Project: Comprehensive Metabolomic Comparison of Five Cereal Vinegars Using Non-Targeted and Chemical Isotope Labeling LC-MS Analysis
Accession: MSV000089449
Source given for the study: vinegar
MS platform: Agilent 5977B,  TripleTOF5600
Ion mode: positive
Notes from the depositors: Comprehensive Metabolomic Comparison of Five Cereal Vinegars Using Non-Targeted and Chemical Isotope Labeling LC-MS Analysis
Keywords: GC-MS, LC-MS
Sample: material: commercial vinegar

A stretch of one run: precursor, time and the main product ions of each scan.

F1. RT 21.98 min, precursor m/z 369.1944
ProductMz | rel_int
84.9617 | 326
93.0711 | 341
119.0147 | 868
151.0139 | 652
181.0553 | 1428
207.0763 | 254
211.0585 | 514
221.0862 | 2367
223.1123 | 792
225.0834 | 796
238.9874 | 547
251.0947 | 1401
251.1072 | 2242
333.1539 | 969
333.1678 | 2098
333.1881 | 1291
351.1898 | 2651
369.1969 | 9999

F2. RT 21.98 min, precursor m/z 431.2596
ProductMz | rel_int
67.0558 | 243
167.0685 | 511
179.0725 | 397
186.0320 | 135
235.0894 | 303
249.0540 | 156
295.0934 | 849
305.0342 | 518
355.1156 | 1490
431.2569 | 9999

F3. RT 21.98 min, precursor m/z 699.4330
ProductMz | rel_int
207.0276 | 762
281.0389 | 592
351.1833 | 2649
369.1920 | 9301
369.2198 | 339
681.4362 | 922
699.4286 | 9999

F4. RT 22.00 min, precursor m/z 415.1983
ProductMz | rel_int
111.9856 | 326
119.0235 | 420
181.0509 | 674
193.0172 | 428
195.0624 | 753
197.0179 | 432
211.0645 | 4118
222.0542 | 574
223.1063 | 1093
237.0811 | 119
239.0529 | 1369
240.0625 | 239
240.0791 | 716
251.0927 | 1465
291.1622 | 263
333.1592 | 422
333.1775 | 2798
351.1904 | 3093
369.1936 | 9999

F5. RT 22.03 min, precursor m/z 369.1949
ProductMz | rel_int
93.0711 | 667
110.9711 | 1093
149.0269 | 1688
163.0516 | 442
181.0524 | 3723
211.0651 | 9999
238.9928 | 535
240.0652 | 1608
282.1104 | 1742
333.1705 | 6313
333.1885 | 1262
351.1369 | 1296
351.1607 | 648
351.1825 | 7128
369.1979 | 7973

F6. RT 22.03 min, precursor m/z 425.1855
ProductMz | rel_int
70.9640 | 320
72.9368 | 324
167.0545 | 3922
181.0296 | 1021
181.9955 | 1023
182.9677 | 1026
209.0207 | 822
225.0124 | 2276
227.0368 | 9999
244.0244 | 2961
244.0411 | 6812
280.1358 | 6350
317.2124 | 1352
348.1542 | 2830
365.2617 | 725
425.1889 | 2346

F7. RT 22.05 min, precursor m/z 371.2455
ProductMz | rel_int
73.0484 | 3152
101.0596 | 566
111.0476 | 502
129.0555 | 588
133.0111 | 275
147.0652 | 307
149.0460 | 637
178.9618 | 975
190.9966 | 370
205.0243 | 235
207.0333 | 407
222.9372 | 779
248.9842 | 1968
250.9686 | 4148
252.9508 | 284
265.0191 | 1431
267.0002 | 9999
268.9761 | 518
281.0492 | 1094
281.0604 | 447
285.0060 | 880
355.0701 | 3215

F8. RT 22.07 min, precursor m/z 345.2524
ProductMz | rel_int
91.0515 | 323
135.0502 | 524
158.0838 | 142
159.0915 | 2844
173.1098 | 148
216.1636 | 1493
328.0929 | 1941
345.2562 | 9999

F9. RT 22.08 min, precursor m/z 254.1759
ProductMz | rel_int
80.0544 | 366
95.0126 | 1594
142.0469 | 1949
166.1208 | 2634
208.1680 | 9999

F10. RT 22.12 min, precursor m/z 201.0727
ProductMz | rel_int
55.9368 | 6127
56.9439 | 9999
72.9393 | 3137
84.9415 | 1562
91.0583 | 539
96.9376 | 1113
97.9692 | 9174
100.9672 | 568
115.9823 | 1217
128.9490 | 5131
141.9543 | 6059
144.9582 | 1361
158.0634 | 2842
158.0981 | 710

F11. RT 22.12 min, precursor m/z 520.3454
ProductMz | rel_int
119.0858 | 781
147.1147 | 2604
281.0530 | 4799
282.0488 | 1202
305.2448 | 9999
416.0329 | 2918
485.2914 | 8669

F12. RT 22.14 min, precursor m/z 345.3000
ProductMz | rel_int
55.0580 | 1903
69.0746 | 6391
81.0718 | 9233
95.0860 | 9999
187.0294 | 7014
313.0337 | 9070

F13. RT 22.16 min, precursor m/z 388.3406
ProductMz | rel_int
55.0565 | 329
73.0487 | 3576
83.0500 | 707
109.0646 | 347
111.0463 | 467
129.0563 | 1070
149.0459 | 541
222.9283 | 331
222.9457 | 166
229.2000 | 336
248.9862 | 3847
250.9717 | 4553
266.9983 | 9999
275.1919 | 1471
281.0506 | 2510
285.0038 | 1684
289.1788 | 377
289.2064 | 188
355.0409 | 313
355.0678 | 9149
370.1205 | 853
371.0959 | 1494

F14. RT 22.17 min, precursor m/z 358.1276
ProductMz | rel_int
93.0693 | 1187
106.0424 | 845
115.0412 | 1760
130.0603 | 936
201.0436 | 1551
214.0845 | 3601
215.1064 | 1604
242.0844 | 2553
243.0898 | 9999
316.1199 | 972
340.0956 | 504
340.1238 | 2269
340.1339 | 2522
341.0981 | 5556

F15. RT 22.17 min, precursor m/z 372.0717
ProductMz | rel_int
73.0486 | 3562
74.0530 | 1119
129.0564 | 403
130.0648 | 1214
147.0719 | 430
148.0542 | 432
148.0710 | 576
179.9602 | 952
207.0001 | 851
207.0306 | 680
208.0400 | 512
224.0607 | 708
250.9628 | 1968
250.9790 | 937
251.9679 | 5800
266.0137 | 1543
266.9945 | 5307
268.0008 | 9999
281.0481 | 1189
282.0512 | 2284
355.1135 | 669
356.0701 | 6908

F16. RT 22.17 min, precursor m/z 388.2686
ProductMz | rel_int
73.0478 | 2173
79.0575 | 247
83.0506 | 254
101.0611 | 746
111.0477 | 684
119.0892 | 405
129.0535 | 1265
147.0671 | 169
147.0805 | 337
178.9639 | 248
222.9383 | 969
248.9893 | 1171
250.9599 | 735
250.9761 | 2351
259.1964 | 299
265.0363 | 1057
267.0035 | 6625
268.9785 | 760
281.0510 | 1088
355.0719 | 9999
371.1019 | 536
371.1203 | 357

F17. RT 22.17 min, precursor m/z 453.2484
ProductMz | rel_int
435.2658 | 3391
453.2459 | 9999

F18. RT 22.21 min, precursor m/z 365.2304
ProductMz | rel_int
55.0570 | 1295
93.0793 | 3367
147.1156 | 8467
203.1373 | 2486
241.0679 | 2708
347.1355 | 9753
347.1947 | 6499
365.2331 | 9999

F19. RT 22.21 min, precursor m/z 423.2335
ProductMz | rel_int
67.0547 | 3051
227.0303 | 3741
405.2105 | 3748
405.2342 | 9999

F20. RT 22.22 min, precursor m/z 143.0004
ProductMz | rel_int
55.0203 | 517
55.0543 | 2588
55.9580 | 1565
56.9433 | 9999
59.0555 | 1072
60.9863 | 4902
71.0487 | 2351

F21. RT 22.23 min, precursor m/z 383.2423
ProductMz | rel_int
99.0807 | 1567
147.0452 | 1909
147.0786 | 477
149.0603 | 481
165.1322 | 506
187.1083 | 1077
215.1010 | 577
243.0810 | 614
249.1384 | 8700
301.1959 | 683
301.2155 | 3415
311.1958 | 4860
319.2240 | 7387
329.2124 | 9999
347.2335 | 2934
365.2222 | 3010

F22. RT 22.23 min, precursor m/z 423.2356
ProductMz | rel_int
80.0613 | 2324
82.0759 | 1177
84.0890 | 1191
227.0352 | 1957
370.2641 | 9999

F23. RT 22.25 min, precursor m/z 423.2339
ProductMz | rel_int
94.0704 | 1148
227.0365 | 4459
228.0391 | 1788
245.0534 | 9264
280.2256 | 1981
280.2463 | 2972
298.2460 | 5109
349.1286 | 3318
352.2450 | 9999
370.2557 | 3416

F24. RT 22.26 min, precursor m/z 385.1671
ProductMz | rel_int
165.0253 | 307
209.0213 | 691
211.0604 | 694
227.0356 | 4499
242.1548 | 9999
270.1497 | 785
325.1449 | 431
349.1179 | 446
349.1430 | 892
385.1637 | 1406

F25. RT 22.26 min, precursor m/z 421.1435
ProductMz | rel_int
128.9978 | 689
180.9925 | 408
195.0074 | 424
197.0286 | 3405
217.0720 | 1340
217.0814 | 893
225.0155 | 455
227.0352 | 9999
235.0930 | 698
241.0107 | 3767
255.0332 | 1211
339.1930 | 1676
349.1389 | 5102
352.1596 | 1708
367.1435 | 3195
367.1610 | 3195
375.2220 | 1763
385.1601 | 3571
403.1518 | 2436

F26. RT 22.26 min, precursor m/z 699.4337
ProductMz | rel_int
181.0495 | 75
209.0487 | 81
211.0631 | 1423
239.0571 | 115
240.0654 | 432
272.0493 | 92
333.1785 | 1033
351.1573 | 105
351.1827 | 574
353.2370 | 70
368.2832 | 107
369.1924 | 6845
387.1920 | 256
453.1410 | 158
681.4118 | 146
699.4302 | 9999

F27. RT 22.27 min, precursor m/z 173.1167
ProductMz | rel_int
55.0544 | 440
55.9375 | 1553
61.0007 | 463
62.9826 | 2119
67.0562 | 2915
71.0643 | 750
72.9380 | 760
73.9376 | 1276
76.0188 | 2069
77.0409 | 521
90.9031 | 9999
91.0589 | 2546
103.0324 | 903
131.9241 | 1533
131.9291 | 341

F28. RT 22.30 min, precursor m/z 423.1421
ProductMz | rel_int
225.0441 | 6117
227.0408 | 3070
241.0217 | 4746
266.0632 | 1663
280.2503 | 5120
385.1570 | 9999

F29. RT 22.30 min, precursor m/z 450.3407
ProductMz | rel_int
404.2337 | 9999
414.2846 | 6749

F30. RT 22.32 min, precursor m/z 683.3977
ProductMz | rel_int
305.2487 | 2430
306.2407 | 406
324.2538 | 1670
342.2593 | 429
353.2212 | 9999
665.2994 | 598

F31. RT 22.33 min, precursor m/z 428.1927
ProductMz | rel_int
72.0847 | 924
101.0586 | 730
116.0765 | 782
140.9951 | 431
211.0430 | 527
229.0419 | 2198
387.1592 | 9999
392.1779 | 719
410.2514 | 736
415.1439 | 1479

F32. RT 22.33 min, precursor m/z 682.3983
ProductMz | rel_int
181.1188 | 613
305.2402 | 2469
305.2516 | 796
323.2400 | 2458
323.2624 | 9999
341.2678 | 2946
341.2821 | 2106
485.3044 | 2059
485.3226 | 1055
682.3961 | 595

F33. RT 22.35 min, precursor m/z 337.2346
ProductMz | rel_int
81.0671 | 6443
84.9570 | 1649
154.0246 | 8880
175.1032 | 9472
192.9935 | 4971
195.0675 | 9999

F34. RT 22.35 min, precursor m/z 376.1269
ProductMz | rel_int
73.0465 | 578
75.0459 | 391
139.1095 | 798
140.0510 | 2162
167.0617 | 7055
195.0517 | 315
195.0625 | 945
213.0662 | 659
224.0870 | 337
312.1065 | 399
312.1265 | 399
330.1251 | 9999
376.1244 | 1312

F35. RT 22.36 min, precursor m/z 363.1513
ProductMz | rel_int
84.9636 | 595
136.0654 | 753
251.0524 | 5111
261.0497 | 2086
266.1278 | 9999
266.1431 | 1579
348.1294 | 4818

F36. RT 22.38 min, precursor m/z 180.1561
ProductMz | rel_int
51.0251 | 3741
77.0408 | 4596
79.0550 | 1164
80.0522 | 7025
120.9519 | 4318
122.0782 | 4338
147.0693 | 6350
152.0618 | 4843
162.0797 | 9999
180.1533 | 8785

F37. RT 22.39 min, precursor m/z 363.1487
ProductMz | rel_int
77.0402 | 2152
138.0443 | 1441
191.0770 | 2260
220.1329 | 1213
245.1041 | 5118
261.0501 | 3961
266.1226 | 9999
266.1355 | 2667
319.1366 | 1460
361.1209 | 3105

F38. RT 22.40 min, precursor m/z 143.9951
ProductMz | rel_int
55.9345 | 991
55.9391 | 1982
57.9368 | 4035
70.0660 | 2958
71.9516 | 1124
77.0359 | 1551
84.9611 | 6517
91.0522 | 4214
98.0915 | 6125
128.0508 | 9999
140.0542 | 4183
142.0680 | 6318

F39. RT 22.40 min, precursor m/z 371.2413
ProductMz | rel_int
73.0479 | 2741
111.0460 | 427
129.0500 | 767
133.0120 | 583
147.0636 | 389
178.9575 | 338
191.0029 | 420
205.0169 | 671
206.9968 | 485
207.0229 | 218
222.9391 | 804
248.9858 | 1485
249.0042 | 323
250.9663 | 4668
252.9446 | 322
265.0211 | 1152
266.9973 | 9999
268.9709 | 693
281.0472 | 2136
285.0199 | 370
339.0308 | 248
355.0710 | 4301

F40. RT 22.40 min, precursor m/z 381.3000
ProductMz | rel_int
109.0646 | 2738
363.2701 | 9999

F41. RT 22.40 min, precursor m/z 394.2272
ProductMz | rel_int
136.0367 | 1632
149.0192 | 427
150.0210 | 6640
171.0984 | 915
201.0777 | 1983
220.0453 | 519
334.1800 | 640
394.2280 | 9999

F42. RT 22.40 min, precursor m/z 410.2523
ProductMz | rel_int
132.0978 | 823
211.0626 | 693
251.1755 | 756
329.2155 | 1731
332.2264 | 9999
350.2240 | 446

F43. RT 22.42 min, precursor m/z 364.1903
ProductMz | rel_int
84.9597 | 785
86.1024 | 527
267.1474 | 928
282.1035 | 1431
364.1853 | 9999

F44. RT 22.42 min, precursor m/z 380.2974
ProductMz | rel_int
156.8928 | 2570
207.1210 | 2213
245.1904 | 1606
254.0656 | 818
345.2612 | 6671
362.2914 | 4879
380.2978 | 9999

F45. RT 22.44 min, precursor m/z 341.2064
ProductMz | rel_int
57.0741 | 1269
65.0441 | 160
69.0734 | 335
70.0672 | 7968
85.0682 | 917
86.0982 | 5214
91.0549 | 316
95.0509 | 387
116.0716 | 9999
135.1164 | 154
139.1071 | 156
152.0654 | 1836
153.0664 | 164
181.0610 | 534
198.1443 | 1714
229.0436 | 1202

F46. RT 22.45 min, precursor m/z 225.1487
ProductMz | rel_int
56.9660 | 361
77.0352 | 210
120.9960 | 526
135.0096 | 556
162.9487 | 305
164.0468 | 1226
164.9654 | 1844
166.9804 | 928
176.9765 | 318
182.0924 | 1291
192.9748 | 332
192.9958 | 8114
209.0268 | 9999

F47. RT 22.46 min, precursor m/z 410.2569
ProductMz | rel_int
195.0664 | 330
206.1171 | 1359
221.0835 | 1407
223.0846 | 1060
223.1067 | 1413
369.1982 | 9999

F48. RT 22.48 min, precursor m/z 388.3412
ProductMz | rel_int
55.0559 | 1062
73.0470 | 2135
81.0709 | 1031
93.0719 | 1164
129.0606 | 813
149.0491 | 873
241.1770 | 666
248.9900 | 2145
250.9673 | 3842
250.9844 | 680
265.0274 | 699
267.0004 | 9999
271.2385 | 1415
275.2036 | 2849
281.0527 | 3120
285.0017 | 966
289.2516 | 3286
293.2147 | 1225
307.2675 | 2007
355.0539 | 2427
355.0722 | 9770
371.0954 | 1378

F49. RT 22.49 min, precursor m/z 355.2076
ProductMz | rel_int
73.0459 | 997
73.0534 | 4653
79.0560 | 1037
152.0646 | 8152
168.0576 | 3026
200.8535 | 4409
250.9690 | 8627
266.9858 | 2543
267.0027 | 9531
267.0128 | 2543
292.1911 | 5319
319.1820 | 1389
337.2087 | 9999

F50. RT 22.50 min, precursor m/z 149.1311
ProductMz | rel_int
56.9687 | 2358
59.0532 | 1200
65.0406 | 9999
71.9289 | 2208
72.9387 | 4892
77.0397 | 914
79.0601 | 463
81.0666 | 469
89.9433 | 987
90.9055 | 993
91.0556 | 497
93.0353 | 3515
121.0265 | 3437

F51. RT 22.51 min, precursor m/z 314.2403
ProductMz | rel_int
67.0527 | 2946
68.0568 | 989
79.0571 | 1777
82.0709 | 2173
83.0893 | 1093
84.9565 | 1842
95.0895 | 1169
136.1206 | 1865
141.1319 | 1899
142.1375 | 1905
169.1151 | 3117
170.1186 | 1564
171.1067 | 1568
222.1585 | 3574
248.9829 | 1892
260.2063 | 1289
278.2052 | 1999
278.2232 | 9999
281.0567 | 3686
296.2224 | 7221
296.2407 | 1032
296.2521 | 2064

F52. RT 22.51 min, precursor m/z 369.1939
ProductMz | rel_int
84.9663 | 234
119.0150 | 277
195.0683 | 3369
210.1195 | 1839
225.0902 | 4570
236.0870 | 390
237.0676 | 1172
237.0838 | 5668
243.0483 | 1187
251.0898 | 1609
279.1341 | 1272
282.1010 | 8935
333.1609 | 7411
351.1821 | 8290
351.2044 | 713
369.1971 | 9999

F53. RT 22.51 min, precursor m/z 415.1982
ProductMz | rel_int
195.0696 | 1446
209.0857 | 449
211.0554 | 150
223.0986 | 1083
225.0687 | 466
237.0824 | 2771
251.0997 | 1805
315.1639 | 827
333.1577 | 378
333.1861 | 756
351.1753 | 1649
351.1919 | 388
369.1897 | 9999
397.2220 | 206

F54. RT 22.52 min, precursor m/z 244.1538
ProductMz | rel_int
56.9695 | 591
57.0723 | 7846
67.0581 | 214
69.0696 | 1410
70.0705 | 655
72.9386 | 446
81.0386 | 1409
84.9597 | 240
85.0681 | 2527
86.0980 | 9999
132.0983 | 600
132.1077 | 1199
139.0547 | 308
156.8928 | 1307
183.0679 | 353
198.1552 | 551

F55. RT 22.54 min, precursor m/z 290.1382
ProductMz | rel_int
84.9612 | 448
103.0602 | 1481
130.0661 | 1109
131.0506 | 1670
176.0693 | 9999
188.0644 | 2001
204.8768 | 696
244.1312 | 7597
244.1428 | 1520

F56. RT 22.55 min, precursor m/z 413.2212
ProductMz | rel_int
165.0572 | 443
195.0775 | 482
223.0901 | 258
317.1696 | 307
335.1840 | 2290
335.2015 | 948
351.1836 | 1455
353.1977 | 9999
395.2249 | 1972
395.2412 | 514

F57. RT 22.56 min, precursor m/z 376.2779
ProductMz | rel_int
67.0564 | 2541
69.0733 | 2901
93.0780 | 3742
95.0894 | 4539
96.0875 | 2281
99.0841 | 1159
120.0805 | 1701
121.0653 | 854
132.0897 | 2676
135.0803 | 1803
141.1260 | 922
244.1082 | 4848
277.2145 | 6456
280.2303 | 2597
295.2266 | 9999
299.1558 | 5367
313.2347 | 8241
315.1922 | 5508

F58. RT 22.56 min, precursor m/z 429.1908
ProductMz | rel_int
195.0450 | 440
211.0576 | 2744
227.0418 | 1423
253.0532 | 2003
261.0560 | 1017
347.1195 | 1759
349.1399 | 4704
351.1544 | 9999
351.1696 | 7372
367.1718 | 1809
369.1546 | 4521
369.1715 | 5414
369.1793 | 8466
384.1439 | 1234

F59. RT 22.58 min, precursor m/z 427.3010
ProductMz | rel_int
211.0686 | 2301
268.1331 | 1482
272.0609 | 1119
373.1656 | 655
391.1476 | 2014
391.1708 | 447
391.1880 | 2685
427.2979 | 9999

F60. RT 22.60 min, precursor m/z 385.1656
ProductMz | rel_int
55.9386 | 369
67.0581 | 202
72.9386 | 1054
138.9873 | 582
195.0449 | 345
209.0294 | 1784
227.0405 | 9999
239.0385 | 2671
241.0541 | 2876
253.0520 | 2749
283.1151 | 831
349.1390 | 5995
367.1359 | 2839
367.1472 | 1420
367.1660 | 710
367.1858 | 946

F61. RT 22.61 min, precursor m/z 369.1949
ProductMz | rel_int
97.9721 | 257
110.9743 | 821
135.0183 | 302
167.0344 | 615
181.0580 | 582
193.0495 | 361
210.1020 | 251
211.0611 | 5200
221.0482 | 772
222.0573 | 387
223.0542 | 259
225.0838 | 649
229.0835 | 393
237.0804 | 1599
240.0663 | 1476
267.0943 | 283
272.0598 | 571
333.1689 | 1896
333.1855 | 1422
349.1350 | 647
351.1783 | 1947
369.1993 | 9999

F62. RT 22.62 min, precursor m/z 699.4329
ProductMz | rel_int
211.0557 | 1027
211.0689 | 250
272.0563 | 213
333.1747 | 1020
351.1626 | 363
351.1870 | 725
353.2250 | 807
368.0110 | 165
369.1198 | 248
369.1920 | 9740
681.3995 | 337
699.4360 | 9999

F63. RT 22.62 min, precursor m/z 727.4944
ProductMz | rel_int
353.2118 | 965
353.2324 | 2413
361.1572 | 976
375.2108 | 332
379.2264 | 1000
397.2264 | 1023
397.2585 | 9999
